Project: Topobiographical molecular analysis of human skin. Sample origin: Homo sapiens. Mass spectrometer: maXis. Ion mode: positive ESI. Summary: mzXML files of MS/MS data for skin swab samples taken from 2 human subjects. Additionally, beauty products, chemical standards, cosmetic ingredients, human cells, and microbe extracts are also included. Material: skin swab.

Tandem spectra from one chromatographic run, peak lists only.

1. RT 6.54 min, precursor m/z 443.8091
133.086: 23
177.112: 16
301.268: 12
340.209: 16
340.705: 12
351.199: 15
432.816: 81
433.314: 36
433.813: 17
435.293: 97
435.797: 30
441.329: 28
441.826: 18
443.806: 100

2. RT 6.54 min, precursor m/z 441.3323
133.084: 13
287.178: 8
340.207: 18
348.719: 15
349.219: 9
351.194: 11
421.348: 10
432.814: 100
433.316: 55
433.817: 7
434.319: 10
435.293: 43
435.794: 32
436.297: 9

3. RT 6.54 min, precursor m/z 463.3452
124.081: 15
133.084: 18
221.136: 15
333.193: 13
362.218: 19
362.722: 20
370.735: 36
446.320: 15
454.831: 100
455.323: 59
455.829: 31
457.305: 52
461.833: 18
463.341: 84

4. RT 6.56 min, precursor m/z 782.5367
243.153: 3
263.236: 2
309.274: 2
337.113: 2
459.047: 2
479.234: 3
761.551: 4
762.546: 4
776.389: 2
778.575: 11
779.587: 8
779.979: 2
780.588: 2
782.531: 100

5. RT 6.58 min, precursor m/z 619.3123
131.071: 7
194.137: 6
243.119: 7
287.142: 8
307.264: 9
331.180: 10
348.205: 6
499.357: 14
515.363: 9
523.305: 6
539.416: 10
615.943: 6
616.501: 8
619.308: 100

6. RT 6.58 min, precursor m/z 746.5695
133.083: 8
175.133: 7
177.110: 7
183.120: 7
221.128: 8
401.265: 8
455.969: 6
530.341: 7
561.353: 6
597.491: 6
729.532: 22
730.540: 16
743.461: 7
746.560: 100

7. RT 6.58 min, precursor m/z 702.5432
221.140: 6
265.164: 5
271.266: 4
283.184: 5
293.215: 4
309.280: 7
311.269: 4
315.283: 5
365.132: 5
683.410: 5
685.506: 23
686.504: 9
699.476: 5
702.534: 100

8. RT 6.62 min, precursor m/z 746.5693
199.130: 5
274.098: 5
283.259: 10
284.269: 6
411.787: 6
461.261: 6
631.431: 6
649.452: 20
650.452: 14
651.468: 9
729.536: 9
730.530: 10
738.993: 5
746.560: 100

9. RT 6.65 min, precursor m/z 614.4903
133.084: 37
177.111: 31
199.130: 15
239.143: 16
271.260: 15
307.258: 28
315.280: 23
327.196: 17
337.101: 16
415.253: 43
416.249: 17
597.452: 100
598.457: 29
599.468: 16

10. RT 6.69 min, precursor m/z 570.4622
133.087: 22
177.113: 11
221.141: 11
227.236: 10
297.244: 6
299.240: 7
315.282: 13
327.204: 7
371.225: 25
372.229: 10
553.429: 66
554.431: 27
555.433: 6
570.456: 100

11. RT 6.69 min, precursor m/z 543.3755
111.071: 6
166.086: 6
177.110: 7
221.133: 12
261.234: 6
310.168: 7
354.192: 15
447.231: 7
480.493: 7
498.882: 8
523.374: 9
541.339: 16
541.846: 7
543.373: 100

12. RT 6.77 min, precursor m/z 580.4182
133.086: 15
134.088: 7
157.073: 8
161.135: 8
283.254: 10
571.904: 19
572.407: 17
574.030: 7
574.387: 10
574.888: 8
577.414: 16
577.731: 8
578.339: 14
580.417: 100

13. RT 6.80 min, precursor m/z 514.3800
102.066: 7
133.086: 10
177.091: 27
377.199: 7
414.748: 7
414.773: 6
499.227: 7
505.862: 55
506.360: 21
506.865: 23
508.343: 26
508.843: 12
509.344: 6
514.378: 100

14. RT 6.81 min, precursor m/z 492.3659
117.090: 7
133.084: 17
221.139: 6
315.290: 9
384.240: 12
392.747: 8
483.849: 100
484.351: 39
484.854: 15
485.346: 9
486.327: 35
486.831: 11
489.367: 6
492.362: 97

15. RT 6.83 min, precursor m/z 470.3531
133.083: 15
320.749: 6
362.726: 6
370.733: 17
371.234: 13
373.214: 22
453.317: 7
461.836: 100
462.338: 64
462.838: 32
464.313: 42
464.815: 18
465.316: 8
470.347: 77

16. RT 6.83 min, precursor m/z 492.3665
133.085: 21
134.087: 12
177.117: 10
271.256: 10
392.744: 14
393.251: 11
395.219: 14
483.850: 100
484.351: 61
484.851: 23
486.326: 21
486.827: 17
490.367: 13
492.363: 74

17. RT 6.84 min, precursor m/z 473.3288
133.084: 26
177.110: 22
362.224: 23
373.210: 22
461.835: 99
462.337: 87
462.839: 40
464.314: 91
464.818: 65
465.316: 30
470.348: 50
470.848: 35
471.350: 30
473.328: 100

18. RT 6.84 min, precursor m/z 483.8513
133.086: 15
177.109: 22
265.157: 19
283.175: 23
284.181: 13
333.186: 11
444.519: 11
450.288: 18
465.373: 100
466.378: 29
472.295: 13
472.797: 13
481.788: 11
483.848: 21

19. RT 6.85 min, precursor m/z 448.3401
102.067: 8
177.111: 9
232.122: 11
320.751: 13
340.211: 20
348.726: 12
351.201: 17
439.822: 100
440.325: 40
440.823: 11
442.300: 63
442.803: 21
443.305: 8
448.337: 32

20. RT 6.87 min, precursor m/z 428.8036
133.081: 14
177.114: 16
188.106: 20
243.151: 16
265.162: 20
318.196: 32
326.706: 14
329.187: 30
340.203: 16
417.811: 40
418.307: 75
418.805: 18
420.287: 100
420.791: 61

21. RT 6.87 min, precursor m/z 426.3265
133.084: 11
177.107: 24
318.194: 36
326.706: 16
329.185: 17
333.192: 11
409.294: 18
417.810: 100
418.310: 48
418.805: 13
420.289: 49
420.791: 32
421.792: 16
426.324: 31

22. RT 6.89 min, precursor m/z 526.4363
133.085: 14
177.110: 8
183.206: 6
221.136: 13
239.149: 8
265.163: 12
315.289: 14
327.200: 48
328.205: 15
329.205: 5
509.403: 100
510.409: 29
511.411: 7
526.429: 69

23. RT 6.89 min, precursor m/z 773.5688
133.081: 28
161.112: 17
177.112: 28
221.136: 26
255.231: 100
256.237: 45
271.266: 30
309.194: 19
309.285: 29
310.284: 17
421.349: 17
769.481: 17
771.974: 20
773.559: 55

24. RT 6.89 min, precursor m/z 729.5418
133.084: 38
175.097: 18
221.137: 18
239.145: 18
255.229: 52
256.230: 24
265.164: 26
271.264: 23
283.260: 22
310.282: 17
315.285: 36
353.215: 22
397.242: 20
729.538: 100

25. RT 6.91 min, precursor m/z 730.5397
117.089: 11
133.084: 19
177.112: 14
221.134: 19
255.232: 100
256.234: 22
271.260: 29
272.261: 10
283.262: 13
309.279: 17
315.289: 29
397.240: 11
713.501: 16
730.530: 77

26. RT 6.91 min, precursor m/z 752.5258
142.946: 3
186.138: 3
283.263: 11
351.690: 3
375.206: 3
417.305: 3
707.391: 3
716.638: 3
731.529: 5
740.431: 3
742.467: 3
748.566: 8
749.562: 11
752.521: 100

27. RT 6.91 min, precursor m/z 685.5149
117.091: 35
133.084: 60
177.112: 30
221.137: 66
255.230: 70
256.233: 40
265.168: 25
271.261: 69
309.279: 39
315.288: 62
316.284: 19
397.236: 18
669.472: 32
685.512: 100

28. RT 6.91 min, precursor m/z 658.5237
133.084: 29
177.112: 21
221.138: 22
271.262: 24
272.267: 14
309.188: 12
309.276: 58
310.282: 18
315.285: 14
371.226: 13
459.280: 15
641.484: 100
642.484: 45
643.498: 14

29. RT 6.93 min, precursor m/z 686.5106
133.085: 29
177.109: 20
221.135: 21
227.234: 12
255.230: 81
256.233: 19
265.163: 8
309.278: 17
315.286: 12
503.306: 15
641.481: 9
669.477: 22
670.482: 15
686.503: 100

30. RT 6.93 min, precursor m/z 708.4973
111.054: 4
271.160: 5
305.154: 5
309.275: 6
327.193: 5
331.852: 5
365.136: 11
687.518: 6
692.081: 6
704.544: 7
705.552: 11
706.495: 5
706.535: 6
708.495: 100
